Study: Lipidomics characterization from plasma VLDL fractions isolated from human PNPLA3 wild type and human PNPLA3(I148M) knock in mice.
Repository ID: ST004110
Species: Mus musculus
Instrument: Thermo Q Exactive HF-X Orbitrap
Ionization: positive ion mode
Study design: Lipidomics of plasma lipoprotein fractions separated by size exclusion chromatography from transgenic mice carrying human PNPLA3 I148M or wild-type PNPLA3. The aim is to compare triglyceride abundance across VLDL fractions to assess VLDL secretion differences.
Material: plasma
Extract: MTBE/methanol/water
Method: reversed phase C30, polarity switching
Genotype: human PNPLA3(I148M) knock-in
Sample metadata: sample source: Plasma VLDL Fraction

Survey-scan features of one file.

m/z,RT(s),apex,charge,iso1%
267.1929,834,1.3e5,-,-
331.2090,834,1.2e5,-,-
353.2296,836,1.2e5,-,-
747.5665,836,9.8e4,-,-
693.6874,836,3.5e5,-,-
487.3608,836,1.1e5,-,-
770.6904,837,1.0e5,-,-
549.5364,838,3.1e5,-,-
343.2244,838,1.2e5,-,-
430.3644,838,9.8e4,-,-
282.1919,839,9.7e4,-,-
364.3055,840,1.3e5,-,-
271.1765,840,1.0e5,-,-
201.1234,840,9.8e4,-,-
691.5994,841,1.2e5,-,-
258.1562,841,1.2e5,-,-
744.5908,841,1.1e5,-,-
356.9093,842,1.4e5,-,-
278.1602,842,1.1e5,-,-
731.6068,844,2.2e5,1,59
604.5515,844,1.3e5,-,-
432.2385,844,1.3e5,-,-
726.6110,844,9.8e4,-,-
366.1394,845,1.5e5,-,-
518.5146,846,1.6e5,-,-
790.5893,846,1.5e5,-,-
378.3208,846,1.1e5,-,-
726.4629,846,1.1e5,-,-
242.1611,846,1.0e5,-,-
273.1559,846,9.6e4,-,-
761.6715,849,1.1e5,-,-
782.5679,850,3.6e5,-,-
226.0992,850,1.4e5,-,-
759.5735,850,1.1e5,-,-
266.1476,851,1.2e5,-,-
203.1504,851,1.2e5,-,-
277.2020,851,1.1e5,-,-
256.1907,852,1.2e5,-,-
405.1256,852,1.2e5,-,-
233.1536,852,1.1e5,-,-
263.1866,852,1.1e5,-,-
353.2297,852,9.9e4,-,-
494.4762,853,1.1e5,-,-
788.6080,854,1.6e5,-,-
297.1670,854,1.4e5,-,-
408.3322,854,1.4e5,-,-
629.5040,854,1.3e5,-,-
689.6439,854,1.2e5,-,-
309.1673,854,1.1e5,-,-
226.0121,854,1.1e5,-,-
770.6901,854,1.1e5,-,-
321.2035,855,1.1e5,-,-
576.5567,855,1.0e5,-,-
337.1983,855,9.9e4,-,-
667.6627,856,1.1e5,-,-
551.2409,857,1.1e5,-,-
207.1492,857,1.0e5,-,-
792.5542,858,3.3e5,1,47
293.2087,858,1.5e5,-,-
506.5130,858,1.3e5,-,-
496.3849,858,1.3e5,-,-
216.1456,858,1.2e5,-,-
246.1204,858,1.0e5,-,-
271.1765,858,1.0e5,-,-
330.0314,858,1.1e5,-,-
248.0454,858,1.1e5,-,-
227.2118,858,1.0e5,-,-
263.1496,858,9.7e4,-,-
353.1933,859,1.0e5,-,-
537.3954,860,2.5e5,-,-
665.4614,860,1.3e5,-,-
340.3322,860,1.0e5,-,-
224.8529,861,9.9e4,-,-
327.2018,862,1.1e5,-,-
833.5860,863,1.6e5,-,-
532.4400,863,1.5e5,-,-
287.1466,863,1.3e5,-,-
255.1450,863,1.2e5,-,-
381.3404,863,1.1e5,-,-
276.1067,864,2.2e5,-,-
228.1456,864,1.3e5,-,-
560.5220,864,1.1e5,-,-
307.1880,864,1.1e5,-,-
740.5789,864,9.6e4,-,-
202.6458,865,1.2e5,-,-
294.2277,865,1.2e5,-,-
537.5359,865,3.6e5,1,43
832.5833,865,2.9e5,-,-
217.1197,865,1.1e5,-,-
235.1915,865,1.0e5,-,-
277.2019,865,1.0e5,-,-
559.5181,866,2.1e5,-,-
837.6215,866,1.4e5,-,-
251.1253,866,1.2e5,-,-
595.5235,867,1.1e5,-,-
227.2118,867,1.0e5,-,-
430.3642,867,1.0e5,-,-
665.6002,868,1.6e5,-,-
546.2856,868,1.3e5,-,-
256.1907,868,1.2e5,-,-
